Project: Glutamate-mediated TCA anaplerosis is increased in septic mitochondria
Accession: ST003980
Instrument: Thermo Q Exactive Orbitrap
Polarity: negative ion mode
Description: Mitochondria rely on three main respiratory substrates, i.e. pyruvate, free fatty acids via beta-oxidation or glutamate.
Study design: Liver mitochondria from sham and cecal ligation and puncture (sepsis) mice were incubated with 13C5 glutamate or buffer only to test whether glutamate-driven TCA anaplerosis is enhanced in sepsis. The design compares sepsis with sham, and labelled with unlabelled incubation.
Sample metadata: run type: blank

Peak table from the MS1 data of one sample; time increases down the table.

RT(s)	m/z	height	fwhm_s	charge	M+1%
831	139.077	3.0e6	30	-	-
831	155.072	1.7e6	286	-	-
831	148.953	9.1e6	11	-	-
831	170.083	3.0e6	16	-	-
835	141.017	1.0e7	6	-	-
835	173.082	3.3e6	216	-	-
836	141.017	1.0e7	3	-	-
838	145.087	1.4e7	5	-	-
840	170.083	2.7e6	4	-	-
840	159.106	1.6e6	7	-	-
845	112.986	1.6e6	19	-	-
847	159.100	1.7e6	14	-	-
849	148.953	9.5e6	10	-	-
850	141.017	1.0e7	6	-	-
850	170.083	3.1e6	12	-	-
850	111.082	2.1e6	240	-	-
851	159.106	1.4e6	5	-	-
853	148.953	9.4e6	5	-	-
857	141.017	9.2e6	9	-	-
857	159.100	1.7e6	9	-	-
866	141.017	9.7e6	10	-	-
866	173.082	3.1e6	16	-	-
866	148.953	9.7e6	30	-	-
866	139.077	5.1e6	37	-	-
866	170.083	3.2e6	22	-	-
867	227.091	1.3e6	435	-	-
874	141.017	8.3e6	3	-	-
874	159.106	1.7e6	9	-	-
878	139.077	5.0e6	8	-	-
878	155.072	1.8e6	163	-	-
881	175.098	7.7e6	41	-	-
884	139.077	5.5e6	5	-	-
884	141.017	7.5e6	3	-	-
887	141.017	9.1e6	6	-	-
887	139.077	5.9e6	7	-	-
887	170.083	3.5e6	11	-	-
888	244.156	3.2e6	237	-	-
890	212.076	6.0e6	34	-	-
890	159.100	1.7e6	7	-	-
892	170.083	3.3e6	4	-	-
892	244.156	2.9e6	5	-	-
893	148.953	9.8e6	13	-	-
895	170.083	3.1e6	3	-	-
900	139.077	6.2e6	9	-	-
901	141.017	9.1e6	11	-	-
901	110.976	4.2e6	290	-	-
901	170.083	3.5e6	6	-	-
902	115.921	1.7e6	94	-	-
904	170.083	3.3e6	5	-	-
906	159.107	1.5e6	3	-	-
911	148.953	9.9e6	6	-	-
911	141.017	8.1e6	7	-	-
911	170.083	3.6e6	13	-	-
919	148.953	1.2e7	6	-	-
919	139.077	6.7e6	24	-	-
919	96.960	4.1e6	46	-	-
919	111.082	2.4e6	164	-	-
921	141.017	8.6e6	3	-	-
924	141.017	8.0e6	5	-	-
924	127.015	1.9e6	22	-	-
929	139.077	6.7e6	5	-	-
932	139.077	6.9e6	4	-	-
934	141.017	8.0e6	6	-	-
935	170.083	3.6e6	15	-	-
935	127.015	1.8e6	37	-	-
935	159.100	2.0e6	7	-	-
939	173.082	3.7e6	83	-	-
939	129.092	1.2e6	267	1	9
940	170.083	3.7e6	6	-	-
940	244.156	3.7e6	53	-	-
940	96.960	4.6e6	20	-	-
944	171.103	1.2e7	186	-	-
944	139.077	8.4e6	9	-	-
949	141.017	8.4e6	7	-	-
950	139.077	8.0e6	7	-	-
952	170.083	3.6e6	12	1	10
953	175.098	8.8e6	73	1	8
953	141.017	7.4e6	6	-	-
962	170.083	3.2e6	5	-	-
962	139.077	6.9e6	2	-	-
963	327.180	1.2e6	235	-	-
964	212.076	6.2e6	102	-	-
966	170.083	3.4e6	5	-	-
968	159.106	1.6e6	11	-	-
971	139.077	8.9e6	9	-	-
971	141.017	7.7e6	10	-	-
971	170.083	3.6e6	13	-	-
971	127.015	1.9e6	20	-	-
973	139.077	8.1e6	4	-	-
975	159.100	1.8e6	14	-	-
977	141.017	7.7e6	7	-	-
978	139.077	9.6e6	6	-	-
979	121.030	1.8e6	14	-	-
979	141.017	8.4e6	2	-	-
979	244.156	3.8e6	36	-	-
979	141.092	3.4e6	366	-	-
979	196.135	3.2e6	389	-	-
985	139.077	1.1e7	3	-	-
985	141.017	8.7e6	5	-	-
985	173.082	3.9e6	70	-	-
985	170.083	3.0e6	11	-	-
985	137.025	2.1e6	201	-	-
985	115.921	1.7e6	42	-	-
992	244.156	4.2e6	24	-	-
992	191.020	1.4e6	11	-	-
993	141.017	8.5e6	6	-	-
995	212.076	6.0e6	14	-	-
996	141.017	8.0e6	6	-	-
997	159.106	1.8e6	8	-	-
1000	127.015	1.8e6	14	-	-
1001	211.135	8.7e6	115	-	-
1001	170.083	3.5e6	9	-	-
1001	139.077	1.0e7	11	-	-
1002	145.087	1.2e7	18	-	-
1002	137.025	1.8e6	9	-	-
1002	115.921	1.7e6	10	-	-
1002	198.114	1.6e6	412	-	-
1007	159.106	1.8e6	5	1	18
1008	139.077	9.7e6	4	-	-
1008	115.921	1.6e6	35	-	-
1009	141.017	7.9e6	5	-	-
1009	244.156	4.0e6	13	-	-
1009	159.100	2.1e6	7	-	-
1013	139.077	1.0e7	7	-	-
1015	127.015	1.9e6	22	-	-
1017	191.020	1.8e6	8	1	6
1022	212.076	6.5e6	10	-	-
1024	211.135	8.3e6	28	-	-
1024	127.015	1.7e6	7	-	-
1025	139.077	8.8e6	3	-	-
1031	139.077	1.0e7	7	-	-
1031	141.017	7.1e6	34	-	-
1031	212.076	6.7e6	8	-	-
1031	244.156	3.9e6	21	-	-
1031	173.082	3.2e6	10	-	-
1031	121.030	2.9e6	56	1	8
1031	127.015	1.6e6	3	-	-
1034	127.015	1.7e6	7	-	-
1036	170.083	2.3e6	5	-	-
1038	170.083	2.3e6	2	-	-
1040	159.106	1.9e6	9	-	-
1043	145.087	1.3e7	11	-	-
1043	139.077	1.1e7	8	-	-
1043	127.015	1.8e6	11	1	5
1043	115.921	1.4e6	5	-	-
1046	159.107	2.0e6	10	-	-
1047	175.098	2.9e6	37	-	-
1047	170.083	2.8e6	10	-	-
1049	145.087	1.2e7	10	-	-
1049	139.077	1.1e7	7	-	-
1052	171.103	1.5e7	112	1	10
1052	173.082	3.7e6	23	-	-
1052	170.083	3.1e6	6	-	-
1052	121.030	2.1e6	10	-	-
1052	214.182	1.9e6	15	-	-
1052	127.015	1.8e6	2	-	-
1052	115.921	1.6e6	24	-	-
1053	212.076	6.3e6	24	-	-
1059	159.106	2.0e6	18	-	-
1059	170.083	3.1e6	5	-	-
1064	211.135	9.6e6	37	-	-
1065	170.083	2.8e6	3	-	-
1065	159.106	1.9e6	5	-	-
1067	170.083	2.9e6	3	-	-
1070	212.076	6.4e6	19	-	-
1071	170.083	3.1e6	8	-	-
1072	139.077	1.3e7	2	-	-
1072	341.195	9.5e6	281	-	-
1072	127.015	1.9e6	34	-	-
1072	115.921	1.3e6	11	-	-
1073	342.199	1.8e6	268	-	-
1076	319.213	6.0e6	350	-	-
1079	170.083	3.2e6	3	-	-
1079	89.025	1.5e6	4	-	-
1082	159.106	1.7e6	9	-	-
1084	139.077	1.5e7	5	-	-
1084	145.087	1.2e7	30	-	-
1084	170.083	3.3e6	7	-	-
1090	145.087	1.4e7	8	-	-
1090	141.017	7.6e6	16	-	-
1090	175.098	4.2e6	43	-	-
1090	196.135	3.8e6	64	-	-
1090	212.076	6.8e6	6	-	-
1090	170.083	3.9e6	10	-	-
1090	93.035	1.4e6	63	-	-
1091	184.098	1.2e6	61	1	12
1097	145.087	1.3e7	6	-	-
1098	170.083	3.4e6	3	-	-
1098	159.100	2.1e6	7	-	-
1100	145.087	1.3e7	7	-	-
1104	171.067	2.1e6	14	1	9
1104	127.077	1.7e6	48	1	9
1107	212.076	6.4e6	68	-	-
1107	210.151	3.2e6	165	-	-
1107	145.087	1.4e7	20	-	-
1111	141.017	6.9e6	8	-	-
1113	170.083	3.8e6	7	-	-
1121	141.017	7.5e6	7	-	-
1125	141.017	7.4e6	3	-	-
1126	145.087	1.1e7	11	-	-
1129	300.255	1.0e7	64	1	19
1130	141.017	8.6e6	6	-	-
1130	170.083	5.8e6	27	-	-
1130	175.098	5.4e6	64	1	9
1130	196.135	5.3e6	48	-	-
1130	173.082	4.3e6	45	1	9
1130	270.245	2.9e6	68	-	-
1130	110.976	2.7e6	125	-	-
1130	165.020	2.7e6	36	1	9
1130	121.030	2.5e6	136	-	-
1130	228.161	1.3e6	148	-	-
1131	288.183	2.9e6	187	-	-
1141	159.099	1.2e6	2	-	-
1142	226.146	3.7e6	194	1	15
1142	209.167	2.6e6	72	-	-
1142	159.099	1.4e6	6	-	-
1144	141.017	8.3e6	10	-	-
1146	87.045	1.4e7	2	-	-
1152	170.083	4.3e6	36	-	-
1152	240.161	1.3e6	52	-	-
1154	187.098	9.8e6	21	-	-
1156	411.397	1.4e6	9	1	23
1157	300.219	2.4e6	7	1	17
1158	517.424	1.3e7	10	1	30
1158	515.408	1.7e6	9	1	33
1158	141.017	1.1e7	2	-	-
1158	399.324	9.9e6	14	-	-
1159	339.303	7.9e6	14	-	-
1160	400.328	2.3e6	15	1	11
1161	499.413	1.3e7	16	1	31
1161	340.306	1.9e6	11	1	11
1162	141.017	1.1e7	6	-	-
1164	201.026	4.6e6	15	-	-
1164	217.004	3.9e6	16	-	-
1165	212.076	5.3e6	6	-	-
1167	141.017	9.8e6	9	-	-
1172	187.098	1.1e7	11	-	-
1172	212.076	5.3e6	10	-	-
1175	141.017	8.6e6	7	-	-
1181	137.025	3.2e6	85	-	-
1181	93.035	2.4e6	84	1	8
1182	141.017	8.8e6	18	-	-
1182	321.229	2.2e6	92	-	-
1182	203.129	1.8e6	136	-	-
1185	212.076	5.6e6	7	-	-
1192	159.107	1.7e6	8	-	-
1197	212.076	5.7e6	13	-	-
1201	196.135	3.5e6	15	-	-
1202	212.076	5.3e6	4	-	-
1206	212.076	5.6e6	7	-	-
1207	141.017	8.4e6	9	-	-
1207	173.082	2.9e6	36	-	-
1207	110.976	2.2e6	21	-	-
1208	96.960	3.1e6	67	-	-
1212	125.097	2.8e6	56	-	-
1212	159.100	2.7e6	13	-	-
1217	141.017	9.0e6	14	-	-
1218	125.097	3.0e6	3	-	-
1218	110.976	2.2e6	9	-	-
1220	212.076	5.7e6	25	-	-
1220	245.160	1.2e6	57	-	-
1222	244.156	9.0e6	59	-	-
1227	110.976	2.0e6	16	-	-
1228	238.109	2.1e6	59	1	14
1233	223.062	1.2e6	52	1	13
1234	196.135	4.6e6	31	-	-
1234	85.030	2.5e6	65	-	-
1234	115.921	1.6e6	100	-	-
1236	196.135	4.5e6	4	-	-
1236	198.114	3.2e6	78	-	-
1237	212.076	5.5e6	4	-	-
1240	172.106	3.6e6	86	-	-
1240	125.097	3.9e6	30	-	-
1240	173.082	3.7e6	37	-	-
1240	209.080	3.3e6	48	1	10
1244	110.976	2.4e6	10	-	-
1245	141.017	8.1e6	26	-	-
1246	96.960	2.9e6	19	-	-
1246	173.082	3.6e6	2	-	-
1248	159.100	2.7e6	2	-	-
1248	96.960	3.2e6	47	-	-
1251	141.017	8.0e6	9	-	-
1254	212.076	5.7e6	13	-	-
1257	85.030	2.8e6	25	1	5
1259	159.106	2.7e6	8	-	-
1263	141.017	7.5e6	15	-	-
1264	184.098	2.3e6	66	-	-
1264	156.103	7.5e6	89	-	-
1265	212.076	6.0e6	9	-	-
1267	85.030	2.8e6	10	-	-
1268	196.135	6.1e6	34	-	-
1268	84.991	1.7e6	46	-	-
1268	135.045	1.3e7	9	1	9
1270	212.076	6.2e6	5	-	-
1270	159.106	2.7e6	14	-	-
1272	212.138	5.4e6	74	1	7
1272	103.040	5.3e6	6	-	-
1272	146.988	1.5e6	27	-	-
1275	232.044	4.1e6	16	-	-
1276	85.030	3.4e6	12	-	-
1276	156.103	8.8e6	15	-	-
1276	173.082	4.4e6	30	-	-
1280	212.138	5.4e6	10	-	-
1280	197.119	1.5e6	134	-	-
1281	141.017	7.5e6	22	-	-
1281	242.110	1.6e6	147	-	-
1284	226.146	5.5e6	82	-	-
1287	209.119	1.5e6	26	-	-
1287	156.103	9.9e6	13	-	-
1287	85.030	3.4e6	7	-	-
1288	227.130	3.2e6	23	1	12
1288	168.067	1.4e6	73	-	-
1289	388.272	1.5e6	86	-	-
1291	212.138	5.5e6	10	-	-
1291	173.082	4.9e6	19	-	-
1291	369.178	1.6e6	128	-	-
1292	241.107	1.4e7	147	-	-
1292	184.098	3.1e6	26	-	-
1292	204.989	2.0e6	3	2	16
1296	212.138	5.1e6	3	-	-
1296	342.199	3.7e6	65	1	8
1296	161.107	3.3e6	104	-	-
1296	523.288	1.7e6	57	-	-
1298	319.213	1.0e7	73	1	19
1298	355.175	1.2e6	58	-	-
1299	85.030	4.1e6	11	-	-
1299	210.146	1.2e6	17	-	-
1300	141.017	8.0e6	6	-	-
1300	159.107	1.5e6	14	-	-
1302	142.124	1.5e6	59	-	-
1306	141.017	7.7e6	3	-	-
1310	256.120	2.5e6	22	1	14
1310	89.025	2.1e6	403	-	-
1310	85.030	7.2e6	20	-	-
1310	186.114	5.2e6	33	1	9
1310	184.098	4.4e6	23	-	-
1310	183.005	2.2e6	47	1	7
1310	112.986	1.6e6	151	-	-
1312	212.980	7.2e6	3	-	-
1312	301.259	3.5e6	91	-	-
1316	141.092	2.8e6	98	-	-
1316	198.114	2.1e6	57	-	-
1316	230.140	1.8e6	19	1	12
1317	141.017	1.1e7	22	-	-
1317	232.044	9.1e6	23	-	-
1317	103.040	8.9e6	34	1	4
1317	226.146	8.1e6	78	-	-
1317	240.125	6.4e6	62	-	-
1317	261.135	2.9e6	78	-	-
1317	216.125	2.1e6	75	-	-
1317	151.040	1.7e6	49	-	-
1317	214.145	1.7e6	91	-	-
1317	201.125	1.6e6	109	1	11
1318	209.167	5.1e6	62	-	-
1318	284.224	1.6e6	80	-	-
1323	207.013	2.5e6	29	-	-
1323	225.114	1.4e6	19	1	16
1323	243.125	1.7e6	9	1	18
1324	212.974	1.3e6	14	-	-
1326	169.993	8.7e6	9	-	-
1328	210.156	1.6e6	18	1	13
1330	232.044	8.8e6	9	-	-
1330	141.017	8.8e6	3	-	-
1330	171.103	7.0e6	12	-	-
1330	208.135	1.7e6	64	-	-
1332	210.146	2.1e6	25	-	-
1332	212.974	2.0e6	11	-	-
1332	228.161	8.1e6	18	-	-
1335	171.103	6.5e6	4	-	-
1336	141.017	9.0e6	21	-	-
1336	212.138	5.1e6	7	-	-
1336	146.988	5.0e6	22	-	-
1337	232.044	9.0e6	3	-	-
1337	174.086	1.2e6	42	-	-
1340	87.045	1.5e7	22	-	-
1340	256.156	1.7e6	42	1	17
1341	210.146	2.2e6	7	-	-
1341	255.086	1.9e6	38	-	-
1342	228.161	8.7e6	32	-	-
1342	173.082	1.3e7	43	-	-
1342	242.177	1.4e6	42	-	-
1342	241.109	1.3e6	6	-	-
1345	171.103	6.8e6	4	-	-
1346	210.146	2.2e6	14	-	-
1347	210.146	2.0e6	7	-	-
1349	128.108	6.7e6	54	1	9
1349	272.151	1.4e6	26	-	-
1351	168.993	2.2e6	13	-	-
1351	210.156	1.8e6	18	-	-
1351	294.133	1.3e6	43	-	-
1354	232.044	9.8e6	6	-	-
1355	168.994	2.4e6	10	-	-
1356	87.045	1.2e7	6	-	-
1356	141.017	8.7e6	11	-	-
1356	154.088	4.4e6	62	-	-
1356	210.146	2.5e6	11	-	-
1358	212.974	2.5e6	28	-	-
1358	254.141	2.1e6	52	-	-
1359	125.097	3.3e6	69	-	-
1359	87.045	1.2e7	2	-	-
